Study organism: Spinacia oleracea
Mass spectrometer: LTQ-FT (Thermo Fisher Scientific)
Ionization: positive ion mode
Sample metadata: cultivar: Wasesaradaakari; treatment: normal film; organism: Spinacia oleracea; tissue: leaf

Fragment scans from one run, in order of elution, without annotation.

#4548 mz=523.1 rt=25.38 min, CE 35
VS (> 60 %): 347.1.

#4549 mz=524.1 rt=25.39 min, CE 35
VS (> 60 %): 347.1,348.1.

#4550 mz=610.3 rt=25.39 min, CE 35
VS (> 60 %): 397.2,448.2. S (25–60 %): 449.2. M (5–25 %): 195.1,236.2,365.2,366.3,368.1,398.2,436.3,577.2,578.3. W (≤ 5 %): 174.0,192.2,196.1,224.2,336.2,348.1,434.3,435.7,437.2,592.2.

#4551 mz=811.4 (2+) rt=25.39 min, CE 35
VS (> 60 %): 680.2,737.0. S (25–60 %): 666.1,736.2,1165.5. M (5–25 %): 722.8,723.7,727.7,728.5,737.9,788.1,788.9,793.0,793.7,995.5,1065.4,1066.4,1164.4,1166.6,1221.4,1222.5,1223.5. W (≤ 5 %): 308.1,439.3,538.3,667.0,681.4,794.4.

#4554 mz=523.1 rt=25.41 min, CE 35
VS (> 60 %): 347.1.

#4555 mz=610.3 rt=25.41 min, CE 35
VS (> 60 %): 397.2,448.2. M (5–25 %): 195.1,236.2,365.3,368.2,398.2,436.2,449.2,577.2,578.3. W (≤ 5 %): 174.2,224.3,336.3,366.3,369.3,380.3,434.3,437.2,591.3,592.3.

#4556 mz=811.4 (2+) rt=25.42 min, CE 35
VS (> 60 %): 680.1,736.6. M (5–25 %): 666.2,681.0,722.3,723.1,737.4,788.1,793.5,1065.4,1066.4,1164.5,1165.5,1166.5,1221.4,1222.5. W (≤ 5 %): 308.2,421.2,439.2,667.0,727.6,728.2,788.8,792.8,794.3,994.3,995.4,1223.5.

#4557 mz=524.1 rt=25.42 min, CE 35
VS (> 60 %): 347.1,348.1.

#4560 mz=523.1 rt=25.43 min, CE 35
VS (> 60 %): 347.1.

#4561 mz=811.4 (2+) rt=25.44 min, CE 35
VS (> 60 %): 736.6. S (25–60 %): 679.7,680.5. M (5–25 %): 666.0,666.9,722.4,723.0,727.7,737.4,788.1,793.0,1065.5,1066.4,1164.5,1165.5,1221.5,1222.5. W (≤ 5 %): 308.3,439.2,611.7,728.5,789.1,793.9,994.3,995.4,1067.5,1166.6,1223.5.

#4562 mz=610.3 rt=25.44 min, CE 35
VS (> 60 %): 397.2,448.2. S (25–60 %): 398.2. M (5–25 %): 195.2,236.1,365.2,366.2,368.2,436.2,449.2,577.2,578.3. W (≤ 5 %): 174.1,192.1,224.3,369.2,434.2,437.3,591.3,592.4.

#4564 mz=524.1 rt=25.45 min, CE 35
VS (> 60 %): 347.2,348.1.

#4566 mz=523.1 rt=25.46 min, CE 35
VS (> 60 %): 347.1.

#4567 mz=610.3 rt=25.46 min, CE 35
VS (> 60 %): 397.2,448.2. S (25–60 %): 398.3,449.2. M (5–25 %): 195.1,236.1,365.2,366.3,368.2,436.0,577.1,578.2. W (≤ 5 %): 174.1,192.1,224.1,336.3,348.2,369.2,404.1,434.2,437.2,592.2.

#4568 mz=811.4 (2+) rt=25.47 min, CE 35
VS (> 60 %): 680.4,736.2,737.0. S (25–60 %): 666.0,679.7,1164.5. M (5–25 %): 308.3,666.9,722.6,723.5,727.6,788.0,788.9,793.5,994.3,1065.4,1066.4,1165.5,1166.4,1221.4,1222.5. W (≤ 5 %): 728.5,737.9,780.2,792.6,995.3,1067.5,1223.6.

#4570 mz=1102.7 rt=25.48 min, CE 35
VS (> 60 %): 665.2,666.3. S (25–60 %): 648.3,1084.6. M (5–25 %): 339.1,391.1,485.1,486.2,487.2,504.2,607.2,608.2,647.2,892.4,893.3,1043.9,1044.5,1083.9. W (≤ 5 %): 340.2,392.2,599.2,632.2,633.4,731.3,834.1,970.7,971.5,989.3.

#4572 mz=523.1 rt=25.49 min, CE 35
VS (> 60 %): 347.1.

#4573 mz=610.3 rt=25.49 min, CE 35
VS (> 60 %): 397.2,448.1. M (5–25 %): 195.1,236.2,365.2,366.2,368.2,398.3,436.1,449.1,577.2,578.3. W (≤ 5 %): 174.2,192.2,224.1,369.3,404.2,413.3,434.3,437.2,591.2,592.1.

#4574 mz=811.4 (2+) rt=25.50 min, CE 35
VS (> 60 %): 680.0,736.5. M (5–25 %): 665.8,666.5,681.0,722.4,723.1,727.5,737.4,788.0,793.5,1065.4,1066.5,1164.4,1165.4,1166.5,1221.5,1222.5. W (≤ 5 %): 308.3,671.1,728.4,788.8,994.4,995.4,1067.4.

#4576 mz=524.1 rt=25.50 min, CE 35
VS (> 60 %): 347.1,348.1.

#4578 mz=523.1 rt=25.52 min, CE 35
VS (> 60 %): 347.1.

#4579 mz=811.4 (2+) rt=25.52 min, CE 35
VS (> 60 %): 680.4,737.0. S (25–60 %): 679.7,736.3. M (5–25 %): 666.1,666.9,681.5,722.8,728.1,788.2,788.9,793.4,1065.3,1066.4,1164.5,1165.6,1166.5,1221.5,1222.5,1223.5. W (≤ 5 %): 308.3,658.1,672.1,727.3,994.3,995.4,1067.5,1359.5.

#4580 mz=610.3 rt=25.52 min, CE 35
VS (> 60 %): 397.2,448.2. M (5–25 %): 195.1,236.1,365.2,368.1,398.3,436.1,449.2,577.2,578.2. W (≤ 5 %): 174.1,224.2,336.2,366.2,369.2,380.2,434.2,437.2,591.3,592.3.

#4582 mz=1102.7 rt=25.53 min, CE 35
VS (> 60 %): 665.2,666.3. S (25–60 %): 648.2,1044.5,1084.6. M (5–25 %): 339.2,372.3,485.4,486.3,487.2,504.2,607.2,608.4,647.2,746.1,892.3,971.2,1043.6,1083.5. W (≤ 5 %): 391.2,505.4,514.3,598.3,599.2,891.3,893.4,989.3,1074.4.

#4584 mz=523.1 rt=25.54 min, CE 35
VS (> 60 %): 347.1.

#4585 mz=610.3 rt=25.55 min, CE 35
VS (> 60 %): 397.2,448.2. S (25–60 %): 398.3,449.2. M (5–25 %): 195.1,236.2,365.2,366.2,368.2,436.2,577.3,578.3. W (≤ 5 %): 174.2,192.1,224.2,336.2,348.2,369.2,380.1,434.3,437.3,591.3,592.3.

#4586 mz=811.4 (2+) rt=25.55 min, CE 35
VS (> 60 %): 680.1,736.5. M (5–25 %): 665.8,666.5,681.0,722.3,723.0,727.6,737.5,787.7,788.5,793.4,994.4,1065.4,1066.4,1164.5,1165.4,1166.5,1221.5,1222.5. W (≤ 5 %): 308.2,439.0,538.3,657.6,728.5,792.7,995.5,1223.4.

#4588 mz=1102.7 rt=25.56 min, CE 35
VS (> 60 %): 665.3,666.3. S (25–60 %): 648.2,1044.4,1084.6. M (5–25 %): 339.2,391.3,485.4,486.4,487.4,505.1,599.1,607.2,608.3,647.2,891.8,892.6,893.5,971.4,1043.4,1083.9. W (≤ 5 %): 340.1,504.1,536.1,632.1,834.4,835.0,860.3.

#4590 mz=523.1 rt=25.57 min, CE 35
VS (> 60 %): 347.1.

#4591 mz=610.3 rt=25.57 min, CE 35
VS (> 60 %): 397.2,448.2. M (5–25 %): 195.1,236.1,365.2,368.3,398.2,436.1,449.3,577.2,578.2. W (≤ 5 %): 174.2,192.3,196.2,224.1,336.3,348.2,366.3,369.3,380.1,434.1,437.3,591.3,592.3.

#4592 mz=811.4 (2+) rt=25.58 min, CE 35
VS (> 60 %): 680.1,736.5. M (5–25 %): 666.0,666.9,681.1,722.5,723.3,727.7,737.5,787.7,788.4,793.1,1065.4,1066.4,1164.4,1165.5,1221.4,1222.4. W (≤ 5 %): 308.3,439.2,611.6,789.1,794.0,994.5,995.4,1166.5,1223.6.

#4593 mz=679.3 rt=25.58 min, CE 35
VS (> 60 %): 647.2. S (25–60 %): 464.2,522.1. M (5–25 %): 401.3,490.1,508.0,603.1,611.1,629.1,643.0. W (≤ 5 %): 315.2,337.2,476.2,482.2,587.2,619.1,661.1.

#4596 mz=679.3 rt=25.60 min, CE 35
VS (> 60 %): 647.2. S (25–60 %): 522.1. M (5–25 %): 315.1,337.2,401.2,464.1,490.1,508.2,603.2,611.2,629.1,643.1. W (≤ 5 %): 482.1,587.2,619.1,661.2.

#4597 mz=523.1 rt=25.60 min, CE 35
VS (> 60 %): 347.0.

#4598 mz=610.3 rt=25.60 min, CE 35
VS (> 60 %): 397.2,448.2. M (5–25 %): 195.1,236.1,365.2,368.1,398.3,436.2,449.2,577.3,578.4. W (≤ 5 %): 174.2,192.2,196.2,224.1,336.1,348.2,366.2,369.2,404.2,434.2,437.3,591.2,592.2.

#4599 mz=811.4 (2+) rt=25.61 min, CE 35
VS (> 60 %): 680.0,736.6. M (5–25 %): 665.8,666.5,681.0,722.4,723.1,727.7,737.4,788.1,793.2,994.4,1065.5,1066.5,1164.5,1165.5,1221.5,1222.5. W (≤ 5 %): 308.3,538.3,671.2,728.5,789.1,793.9,995.5,1166.5,1223.6.

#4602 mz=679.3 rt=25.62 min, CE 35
VS (> 60 %): 647.2. S (25–60 %): 522.1. M (5–25 %): 401.1,464.2,490.1,508.0,603.2,611.3,629.1,643.1. W (≤ 5 %): 315.2,337.2,587.2,619.1,661.2.

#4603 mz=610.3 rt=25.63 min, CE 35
VS (> 60 %): 397.2,448.2. M (5–25 %): 195.1,236.1,365.2,368.1,398.2,436.1,449.2,577.2,578.2. W (≤ 5 %): 174.1,224.3,336.2,348.3,366.2,369.2,380.2,404.1,434.1,437.2,591.3,592.3.

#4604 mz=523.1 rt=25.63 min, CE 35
VS (> 60 %): 347.1.

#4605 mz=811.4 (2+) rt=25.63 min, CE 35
VS (> 60 %): 680.4,737.0. S (25–60 %): 666.1,679.7,722.6,736.2,1164.4. M (5–25 %): 667.0,723.6,728.1,787.7,788.5,793.1,794.1,994.4,1065.4,1066.4,1165.5,1166.5,1221.5,1222.5. W (≤ 5 %): 308.2,421.2,671.4,681.5,727.5,995.4,1223.5.

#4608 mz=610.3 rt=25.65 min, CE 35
VS (> 60 %): 397.3,448.2. M (5–25 %): 195.1,236.1,365.2,366.3,368.1,398.3,436.2,449.2,577.2,578.3. W (≤ 5 %): 174.2,196.2,224.1,336.1,348.3,369.3,380.3,434.2,437.2,591.2,592.2.

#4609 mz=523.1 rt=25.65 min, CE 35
VS (> 60 %): 347.1. W (≤ 5 %): 361.1.

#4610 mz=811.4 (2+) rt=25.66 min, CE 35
VS (> 60 %): 736.6. S (25–60 %): 666.1,679.8,680.4. M (5–25 %): 722.7,723.5,727.7,737.3,788.2,793.1,794.0,994.3,1065.4,1066.4,1164.4,1165.4,1166.4,1221.5,1222.6. W (≤ 5 %): 308.3,667.0,671.6,681.4,728.3,789.0,1067.5,1136.3,1223.5.

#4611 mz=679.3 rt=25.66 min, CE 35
VS (> 60 %): 647.1. S (25–60 %): 522.1. M (5–25 %): 337.1,401.2,464.2,490.1,508.0,603.3,611.2,629.2,643.1. W (≤ 5 %): 299.2,315.2,357.2,587.2,619.1,661.3.

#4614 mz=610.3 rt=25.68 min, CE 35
VS (> 60 %): 397.2,448.2. S (25–60 %): 398.2. M (5–25 %): 195.1,236.1,365.2,366.3,368.2,436.1,449.2,577.2,578.2. W (≤ 5 %): 174.1,196.2,224.1,336.2,348.3,369.2,434.1,437.2,592.2.

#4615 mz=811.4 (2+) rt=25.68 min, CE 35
VS (> 60 %): 736.2,737.0. S (25–60 %): 666.0,679.7,680.5,722.6,788.1,1164.4. M (5–25 %): 666.9,671.2,681.4,723.4,727.7,737.9,793.5,994.3,995.3,1065.4,1066.4,1165.4,1166.4,1221.5,1222.5,1223.4. W (≤ 5 %): 308.4,728.3,780.3,789.1.

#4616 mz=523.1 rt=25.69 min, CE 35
VS (> 60 %): 347.1. M (5–25 %): 361.1.

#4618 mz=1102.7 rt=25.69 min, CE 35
VS (> 60 %): 665.2,666.2. S (25–60 %): 648.3,1044.3,1084.5. M (5–25 %): 339.2,485.3,486.3,487.3,607.2,608.4,647.2,874.3,892.4,893.4,971.5,989.5,1074.8. W (≤ 5 %): 340.2,392.2,505.2,515.2,536.3,599.0,620.3,632.4,835.2,875.3.

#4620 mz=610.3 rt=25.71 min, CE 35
VS (> 60 %): 397.2,448.1. S (25–60 %): 449.2. M (5–25 %): 195.1,236.2,365.2,366.2,368.2,398.2,436.1,577.3,578.3. W (≤ 5 %): 174.1,192.2,224.2,336.3,369.3,380.2,434.2,437.2,591.3,592.3.

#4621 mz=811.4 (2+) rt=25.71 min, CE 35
VS (> 60 %): 680.1,736.6. M (5–25 %): 665.8,666.5,681.0,722.6,727.7,737.4,787.7,788.5,793.5,1065.4,1066.4,1164.4,1165.5,1166.4,1221.5,1222.4. W (≤ 5 %): 308.2,671.3,723.4,728.6,780.3,792.6,994.4,995.4,1067.5,1223.5.

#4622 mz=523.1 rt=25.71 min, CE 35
VS (> 60 %): 347.1. S (25–60 %): 361.1.
